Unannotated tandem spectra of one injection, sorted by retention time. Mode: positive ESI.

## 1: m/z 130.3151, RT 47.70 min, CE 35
83.925 [100]

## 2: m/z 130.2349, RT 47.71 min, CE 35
83.911 [100]

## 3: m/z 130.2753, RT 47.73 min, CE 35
83.854 [100]

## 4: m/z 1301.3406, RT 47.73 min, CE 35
1242.011 [100] / 1283.491 [44]

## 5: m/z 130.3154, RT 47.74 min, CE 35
83.897 [100]

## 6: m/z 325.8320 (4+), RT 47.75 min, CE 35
269.280 [100] / 268.502 [24] / 171.932 [11] / 240.986 [11] / 297.244 [11] / 309.200 [11] / 296.624 [9] / 307.247 [8]

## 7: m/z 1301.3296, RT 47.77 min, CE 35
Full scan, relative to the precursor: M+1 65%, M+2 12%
991.332 [100] / 1170.087 [64]

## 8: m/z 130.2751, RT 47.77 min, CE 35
83.854 [100]

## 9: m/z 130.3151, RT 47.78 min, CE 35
83.837 [100]

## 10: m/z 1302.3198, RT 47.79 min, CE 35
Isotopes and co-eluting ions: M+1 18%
1243.197 [100] / 1242.566 [55]

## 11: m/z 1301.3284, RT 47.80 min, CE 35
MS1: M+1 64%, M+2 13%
980.930 [100] / 1031.651 [99] / 1019.951 [60]

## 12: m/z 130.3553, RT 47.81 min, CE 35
83.853 [100]

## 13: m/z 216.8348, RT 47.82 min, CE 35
202.194 [100] / 199.239 [47] / 182.260 [26] / 149.147 [14]

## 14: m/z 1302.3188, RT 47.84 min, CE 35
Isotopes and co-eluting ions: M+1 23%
1302.160 [100]

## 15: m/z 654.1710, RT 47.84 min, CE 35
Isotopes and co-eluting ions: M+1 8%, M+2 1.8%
272.081 [100] / 271.095 [93] / 521.250 [84] / 273.081 [76] / 522.161 [63] / 520.289 [38] / 274.055 [23] / 519.336 [14] / 568.159 [10] / 567.159 [9] / 435.115 [5] / 478.244 [4] / 477.299 [4] / 434.064 [4]

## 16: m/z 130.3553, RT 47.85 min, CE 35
83.921 [100]

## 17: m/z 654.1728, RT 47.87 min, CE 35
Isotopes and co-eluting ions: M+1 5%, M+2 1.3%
272.087 [100] / 271.099 [97] / 521.152 [87] / 522.137 [71] / 273.070 [67] / 520.139 [37] / 274.153 [21] / 519.176 [11] / 568.095 [10] / 567.180 [5] / 477.335 [5] / 435.168 [4] / 436.118 [4] / 566.491 [4]

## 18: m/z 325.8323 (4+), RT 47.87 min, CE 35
269.193 [100] / 268.157 [16] / 270.273 [15] / 296.972 [14] / 307.114 [13] / 303.211 [7] / 228.235 [5] / 175.215 [4]

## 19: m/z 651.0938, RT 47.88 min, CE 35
271.111 [100] / 519.180 [64] / 565.168 [6] / 433.195 [5] / 475.262 [3]

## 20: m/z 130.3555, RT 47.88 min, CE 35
83.930 [100]

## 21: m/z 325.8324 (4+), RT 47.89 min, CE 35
269.153 [100] / 268.180 [16] / 270.269 [8] / 297.166 [6] / 293.265 [5] / 211.278 [5] / 242.104 [4] / 222.239 [4] / 283.240 [3]

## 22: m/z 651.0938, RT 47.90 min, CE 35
271.104 [100] / 519.161 [65] / 565.174 [6] / 433.173 [5] / 475.186 [4]

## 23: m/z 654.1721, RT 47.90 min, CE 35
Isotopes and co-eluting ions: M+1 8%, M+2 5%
272.139 [100] / 271.140 [99] / 521.265 [79] / 522.286 [77] / 273.083 [61] / 520.253 [34] / 274.078 [28] / 519.191 [12] / 568.127 [10] / 567.182 [8] / 478.218 [5] / 435.184 [5] / 434.160 [5] / 436.214 [5]

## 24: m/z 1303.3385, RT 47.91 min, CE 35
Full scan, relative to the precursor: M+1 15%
1277.208 [100] / 1097.830 [62] / 1170.151 [31]

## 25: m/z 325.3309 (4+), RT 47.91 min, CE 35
269.251 [100] / 268.151 [33] / 307.221 [6] / 175.052 [3] / 281.268 [3]

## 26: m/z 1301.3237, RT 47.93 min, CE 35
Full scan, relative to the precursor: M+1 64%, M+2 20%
651.295 [100] / 1021.854 [30] / 972.372 [19] / 534.955 [18] / 1099.433 [11]

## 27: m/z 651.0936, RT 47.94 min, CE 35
271.112 [100] / 519.159 [63] / 565.105 [6] / 433.218 [5] / 475.209 [4]

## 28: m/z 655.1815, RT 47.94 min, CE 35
273.142 [100] / 523.266 [98] / 272.078 [98] / 522.263 [69] / 271.153 [60] / 274.052 [54] / 521.254 [48] / 520.400 [24] / 275.122 [20] / 569.284 [16] / 405.347 [7] / 567.079 [6] / 435.192 [6] / 476.942 [3]

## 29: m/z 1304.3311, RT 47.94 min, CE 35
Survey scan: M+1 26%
1258.077 [100] / 893.927 [92] / 1022.759 [71]

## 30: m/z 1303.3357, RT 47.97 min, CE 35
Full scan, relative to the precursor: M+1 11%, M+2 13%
651.011 [100] / 652.111 [35] / 783.386 [17] / 399.399 [13] / 1044.730 [12] / 1169.040 [12] / 1240.365 [11]

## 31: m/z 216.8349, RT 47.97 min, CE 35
202.058 [100] / 128.967 [80] / 199.118 [80] / 200.714 [40] / 189.180 [36] / 125.017 [32]

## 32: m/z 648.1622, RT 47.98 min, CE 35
349.326 [100] / 559.402 [100] / 569.998 [90]

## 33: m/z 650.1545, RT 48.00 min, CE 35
633.373 [100] / 494.597 [93]

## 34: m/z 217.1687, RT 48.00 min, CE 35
202.081 [100] / 199.035 [43] / 123.040 [20] / 161.031 [20] / 189.323 [16] / 200.175 [15] / 151.044 [11]

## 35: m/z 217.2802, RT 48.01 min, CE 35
202.105 [100] / 203.245 [43] / 161.356 [25] / 175.092 [19] / 113.748 [10]

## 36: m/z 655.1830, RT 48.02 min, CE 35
273.148 [100] / 272.079 [98] / 523.250 [79] / 271.033 [74] / 522.137 [66] / 521.150 [39] / 274.263 [37] / 275.175 [20] / 520.080 [18] / 568.375 [7] / 435.311 [6] / 479.172 [6] / 504.805 [4] / 569.241 [4]

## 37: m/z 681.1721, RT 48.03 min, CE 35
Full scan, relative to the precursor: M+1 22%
301.100 [100] / 549.137 [56] / 286.089 [9] / 595.157 [8] / 463.162 [5] / 505.168 [4] / 258.158 [3] / 433.314 [3]

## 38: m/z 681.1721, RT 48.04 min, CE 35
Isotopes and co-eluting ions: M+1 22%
301.126 [100] / 549.156 [55] / 302.137 [21] / 550.157 [20] / 286.136 [10] / 595.155 [7] / 463.039 [5] / 505.167 [3]

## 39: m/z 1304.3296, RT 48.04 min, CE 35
983.221 [100]

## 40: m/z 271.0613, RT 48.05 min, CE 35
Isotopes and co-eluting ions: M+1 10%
152.979 [100] / 229.088 [34] / 225.179 [31] / 145.051 [23] / 203.059 [21] / 120.965 [13] / 243.141 [12] / 119.040 [12] / 253.271 [10] / 163.037 [6] / 154.016 [3]

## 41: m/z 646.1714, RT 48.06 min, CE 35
484.284 [100] / 514.231 [77] / 273.888 [42]

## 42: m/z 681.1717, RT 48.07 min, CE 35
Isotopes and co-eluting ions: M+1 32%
301.137 [100] / 549.147 [55] / 286.088 [9] / 595.087 [7] / 463.080 [5] / 505.134 [4]

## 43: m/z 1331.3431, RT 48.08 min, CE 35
1287.088 [100] / 438.414 [50]

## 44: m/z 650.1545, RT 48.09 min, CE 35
454.027 [100] / 385.945 [87] / 380.418 [60]

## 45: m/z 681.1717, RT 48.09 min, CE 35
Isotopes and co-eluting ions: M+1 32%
301.138 [100] / 551.218 [88] / 302.124 [76] / 303.211 [72] / 550.252 [41] / 549.248 [13] / 286.174 [13] / 597.349 [9] / 288.202 [9] / 554.371 [6] / 507.212 [6] / 665.273 [6] / 287.217 [6] / 464.664 [5]

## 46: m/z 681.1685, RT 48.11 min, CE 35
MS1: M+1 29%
301.154 [100] / 549.153 [56] / 286.218 [9] / 595.119 [8] / 463.128 [5] / 505.185 [4] / 302.155 [3]

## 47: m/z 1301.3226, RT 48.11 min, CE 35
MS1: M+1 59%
628.417 [100] / 1138.656 [84] / 1253.530 [69] / 1172.135 [42] / 919.855 [37]

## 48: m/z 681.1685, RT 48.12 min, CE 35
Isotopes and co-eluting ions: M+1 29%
301.092 [100] / 551.207 [77] / 302.144 [65] / 303.188 [53] / 550.155 [32] / 549.178 [14] / 597.233 [11] / 465.182 [10] / 286.084 [8] / 287.150 [6] / 288.134 [6] / 665.111 [5] / 506.134 [4] / 596.505 [3]

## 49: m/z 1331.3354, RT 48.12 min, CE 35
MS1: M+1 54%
1257.143 [100]

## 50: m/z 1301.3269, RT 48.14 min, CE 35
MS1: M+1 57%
1121.783 [100]

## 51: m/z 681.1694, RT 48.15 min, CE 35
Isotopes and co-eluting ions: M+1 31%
301.151 [100] / 551.259 [78] / 302.150 [74] / 303.122 [66] / 550.370 [31] / 549.163 [14] / 597.126 [14] / 286.135 [9] / 465.184 [8] / 507.305 [6] / 287.082 [5] / 288.191 [4] / 596.232 [4] / 435.288 [4]

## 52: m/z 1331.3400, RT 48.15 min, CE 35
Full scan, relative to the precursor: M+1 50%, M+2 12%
1183.276 [100]

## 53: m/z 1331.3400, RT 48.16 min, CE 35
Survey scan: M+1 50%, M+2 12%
1120.714 [100] / 1201.275 [62] / 1300.817 [54] / 1185.173 [53] / 1151.496 [53] / 1287.394 [48]

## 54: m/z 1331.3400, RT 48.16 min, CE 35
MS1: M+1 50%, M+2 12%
1208.604 [100] / 682.154 [75]

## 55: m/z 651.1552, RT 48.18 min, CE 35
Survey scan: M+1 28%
271.104 [100] / 519.150 [62] / 565.136 [6] / 433.129 [5] / 475.195 [3]

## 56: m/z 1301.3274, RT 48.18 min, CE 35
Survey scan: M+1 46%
1256.662 [100] / 1252.691 [49] / 1156.201 [36]

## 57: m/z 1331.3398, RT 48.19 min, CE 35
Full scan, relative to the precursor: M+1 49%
1313.486 [100] / 1295.116 [27]

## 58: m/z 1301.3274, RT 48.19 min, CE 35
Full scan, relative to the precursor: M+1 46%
1170.308 [100] / 963.416 [85] / 1257.654 [69]

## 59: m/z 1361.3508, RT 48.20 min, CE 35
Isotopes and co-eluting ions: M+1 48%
1290.809 [100] / 1227.789 [98]

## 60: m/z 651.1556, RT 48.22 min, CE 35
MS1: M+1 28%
271.126 [100] / 519.145 [63] / 565.128 [6] / 433.193 [5]

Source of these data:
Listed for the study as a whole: Petroselinum crispum, blank sample
MS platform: LTQ-FT (Thermo Fisher Scientific)
Sample: cultivar: Paramount; tissue: root; treatment: cultivation shelf grown, 34S labeled; organism: Petroselinum crispum
Dataset: LC-MS analysis of parsley
